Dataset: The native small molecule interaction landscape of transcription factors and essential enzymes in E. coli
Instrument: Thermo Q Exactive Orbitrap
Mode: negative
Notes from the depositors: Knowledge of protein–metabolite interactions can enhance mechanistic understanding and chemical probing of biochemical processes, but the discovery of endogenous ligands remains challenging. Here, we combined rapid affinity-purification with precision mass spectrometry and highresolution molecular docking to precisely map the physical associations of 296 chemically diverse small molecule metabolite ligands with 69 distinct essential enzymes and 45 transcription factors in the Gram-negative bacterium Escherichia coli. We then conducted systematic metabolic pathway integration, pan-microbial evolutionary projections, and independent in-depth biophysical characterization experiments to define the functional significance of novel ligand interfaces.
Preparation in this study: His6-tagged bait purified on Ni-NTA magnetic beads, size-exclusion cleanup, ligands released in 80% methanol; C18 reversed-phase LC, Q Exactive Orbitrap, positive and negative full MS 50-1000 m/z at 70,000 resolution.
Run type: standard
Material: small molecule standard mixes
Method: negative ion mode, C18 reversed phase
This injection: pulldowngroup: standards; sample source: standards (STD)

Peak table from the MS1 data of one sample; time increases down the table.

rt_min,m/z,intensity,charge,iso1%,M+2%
4.35,426.864,3.3e4,-,-,-
4.35,302.951,3.3e4,-,-,-
4.35,355.249,2.9e4,-,-,-
4.37,319.097,1.0e5,-,-,-
4.37,169.122,1.0e5,-,-,-
4.37,249.149,8.4e4,-,-,-
4.37,592.790,8.0e4,-,-,-
4.37,210.071,6.9e4,-,-,-
4.37,524.833,6.4e4,-,-,-
4.37,458.872,6.2e4,-,-,-
4.37,366.898,6.2e4,-,-,-
4.37,482.840,5.8e4,-,-,-
4.37,372.176,5.5e4,-,-,-
4.37,648.800,4.8e4,-,-,-
4.37,616.839,4.5e4,-,-,-
4.37,553.830,3.9e4,-,-,-
4.37,175.016,3.8e4,-,-,-
4.37,704.768,3.5e4,-,-,-
4.37,570.803,3.2e4,-,-,-
4.37,356.923,3.2e4,-,-,-
4.37,447.223,2.9e4,-,-,-
4.39,417.210,7.3e4,-,-,-
4.39,353.215,7.0e4,-,-,-
4.39,606.805,6.5e4,-,-,-
4.39,421.896,4.9e4,-,-,-
4.39,430.891,3.9e4,-,-,-
4.40,389.179,9.2e4,-,-,-
4.40,385.154,7.4e4,-,-,-
4.40,440.844,6.3e4,-,-,-
4.40,367.248,6.1e4,-,-,-
4.40,586.797,5.9e4,-,-,-
4.40,442.841,5.8e4,-,-,-
4.40,250.948,4.0e4,-,-,-
4.42,189.091,9.4e4,-,-,-
4.42,456.856,4.0e4,-,-,-
4.44,321.210,9.6e4,-,-,-
4.44,327.217,8.0e4,-,-,-
4.44,588.827,7.0e4,-,-,-
4.44,383.243,5.2e4,-,-,-
4.44,213.185,4.6e4,-,-,-
4.44,424.884,4.3e4,-,-,-
4.44,403.197,3.9e4,-,-,-
4.45,591.215,1.1e5,-,-,-
4.45,707.157,1.1e5,-,-,-
4.45,865.109,1.1e5,-,-,-
4.45,435.238,1.0e5,-,-,-
4.45,525.235,9.7e4,-,-,-
4.45,589.215,8.5e4,-,-,-
4.45,401.060,7.6e4,-,-,-
4.45,271.103,6.8e4,-,-,-
4.45,309.207,3.9e4,-,-,-
4.47,459.258,1.2e5,-,-,-
4.47,519.226,1.1e5,-,-,-
4.47,219.027,1.1e5,-,-,-
4.47,433.222,8.6e4,-,-,-
4.47,301.202,4.7e4,-,-,-
4.47,227.128,4.4e4,-,-,-
4.47,380.110,4.2e4,-,-,-
4.48,323.222,8.8e4,-,-,-
4.48,316.958,8.5e4,-,-,-
4.48,164.969,4.2e4,-,-,-
4.48,585.079,4.1e4,-,-,-
4.50,565.262,1.2e5,-,-,-
4.50,203.143,1.1e5,-,-,-
4.50,313.078,1.1e5,-,-,-
4.50,471.099,1.1e5,-,-,-
4.50,377.145,7.2e4,-,-,-
4.50,378.929,6.7e4,-,-,-
4.50,231.091,5.5e4,-,-,-
4.50,479.107,5.0e4,-,-,-
4.51,587.041,1.1e5,-,-,-
4.51,231.138,1.1e5,-,-,-
4.51,741.211,9.5e4,-,-,-
4.51,898.935,9.1e4,-,-,-
4.51,295.013,8.5e4,-,-,-
4.51,365.127,8.5e4,-,-,-
4.51,731.015,8.3e4,-,-,-
4.51,577.277,8.2e4,-,-,-
4.51,505.104,7.6e4,-,-,-
4.51,480.892,7.4e4,-,-,-
4.51,722.974,6.8e4,-,-,-
4.51,884.903,6.8e4,-,-,-
4.51,457.084,6.7e4,-,-,-
4.51,199.006,6.6e4,-,-,-
4.51,179.034,6.6e4,-,-,-
4.51,217.034,6.5e4,-,-,-
4.51,211.589,6.4e4,-,-,-
4.51,591.067,6.3e4,-,-,-
4.51,477.109,6.1e4,-,-,-
4.51,331.152,6.1e4,-,-,-
4.51,625.042,6.0e4,-,-,-
4.51,383.093,5.6e4,-,-,-
4.51,637.060,5.0e4,-,-,-
4.51,385.259,4.6e4,-,-,-
4.51,707.006,4.6e4,-,-,-
4.51,245.964,4.6e4,-,-,-
4.51,657.015,4.2e4,-,-,-
4.51,601.057,4.1e4,-,-,-
4.53,571.064,1.1e5,-,-,-
4.53,491.124,1.0e5,-,-,-
4.53,329.233,9.7e4,-,-,-
4.53,685.010,9.7e4,-,-,-
4.53,753.002,9.2e4,-,-,-
4.53,459.112,8.8e4,-,-,-
4.53,399.070,7.7e4,-,-,-
4.53,735.004,7.3e4,-,-,-
4.53,780.998,6.9e4,-,-,-
4.53,335.103,6.6e4,-,-,-
4.53,577.051,6.4e4,-,-,-
4.53,926.932,6.0e4,-,-,-
4.53,327.112,5.7e4,-,-,-
4.53,441.106,5.5e4,-,-,-
4.53,513.056,5.4e4,-,-,-
4.53,250.948,5.2e4,-,-,-
4.53,814.967,4.9e4,-,-,-
4.53,493.123,4.8e4,-,-,-
4.53,397.258,3.4e4,-,-,-
4.55,244.163,8.0e4,-,-,-
4.55,421.117,6.7e4,-,-,-
4.55,307.118,6.2e4,-,-,-
4.55,640.792,4.5e4,-,-,-
4.55,387.202,4.1e4,-,-,-
4.56,327.253,1.2e5,-,-,-
4.56,418.168,9.7e4,-,-,-
4.56,355.248,7.8e4,-,-,-
4.56,239.165,5.3e4,-,-,-
4.56,172.141,5.3e4,-,-,-
4.58,704.767,4.9e4,-,-,-
4.58,431.054,4.4e4,-,-,-
4.58,295.227,3.8e4,-,-,-
4.58,684.729,3.5e4,-,-,-
4.59,472.849,6.3e4,-,-,-
4.59,475.852,5.8e4,-,-,-
4.59,482.839,5.1e4,-,-,-
4.61,622.802,9.2e4,-,-,-
4.61,374.921,7.8e4,-,-,-
4.61,638.798,6.1e4,-,-,-
4.61,610.781,5.2e4,-,-,-
4.63,183.138,5.2e4,-,-,-
4.63,424.885,3.4e4,-,-,-
4.64,470.819,8.5e4,-,-,-
4.64,454.842,4.3e4,-,-,-
4.66,685.431,1.1e5,-,-,-
4.66,641.195,1.0e5,-,-,-
4.66,429.261,8.4e4,-,-,-
4.66,294.927,8.0e4,-,-,-
4.66,671.189,7.2e4,-,-,-
4.66,529.205,7.0e4,-,-,-
4.66,819.132,6.0e4,-,-,-
4.66,399.274,5.2e4,-,-,-
4.66,476.848,5.0e4,-,-,-
4.68,853.513,1.1e5,-,-,-
4.68,927.110,1.1e5,-,-,-
4.68,541.229,1.0e5,-,-,-
4.68,865.134,9.4e4,-,-,-
4.68,448.306,8.9e4,-,-,-
4.68,689.179,8.9e4,-,-,-
4.68,267.196,7.6e4,-,-,-
4.68,767.142,6.9e4,-,-,-
4.68,518.841,6.8e4,-,-,-
4.68,771.152,5.1e4,-,-,-
4.69,387.133,7.4e4,-,-,-
4.69,329.269,6.8e4,-,-,-
4.69,613.971,5.0e4,-,-,-
4.69,515.148,5.0e4,-,-,-
4.69,447.223,3.8e4,-,-,-
4.69,325.201,3.2e4,-,-,-
4.71,474.285,7.1e4,-,-,-
4.71,717.229,6.5e4,-,-,-
4.71,161.979,6.3e4,-,-,-
4.71,307.077,4.2e4,-,-,-
4.71,427.306,4.1e4,-,-,-
4.71,271.118,3.5e4,-,-,-
4.73,524.832,5.3e4,-,-,-
4.73,369.264,5.1e4,-,-,-
4.74,540.809,1.0e5,-,-,-
4.74,287.118,8.5e4,-,-,-
4.74,738.744,8.4e4,-,-,-
4.74,280.895,3.2e4,-,-,-
4.76,403.059,9.3e4,-,-,-
4.76,561.012,8.1e4,-,-,-
4.76,396.847,7.1e4,-,-,-
4.76,415.077,6.1e4,-,-,-
4.76,316.911,4.6e4,-,-,-
4.76,312.921,4.4e4,-,-,-
4.76,590.829,3.8e4,-,-,-
4.77,339.254,7.1e4,-,-,-
4.77,363.087,6.9e4,-,-,-
4.77,343.248,5.0e4,-,-,-
4.77,526.806,4.9e4,-,-,-
4.77,634.837,3.6e4,-,-,-
4.79,605.809,5.2e4,-,-,-
4.79,214.948,4.5e4,-,-,-
4.79,245.964,4.0e4,-,-,-
4.79,356.892,4.0e4,-,-,-
4.79,256.910,4.0e4,-,-,-
4.81,574.809,8.5e4,-,-,-
4.81,814.719,4.6e4,-,-,-
4.82,498.826,7.7e4,-,-,-
4.82,736.710,3.8e4,-,-,-
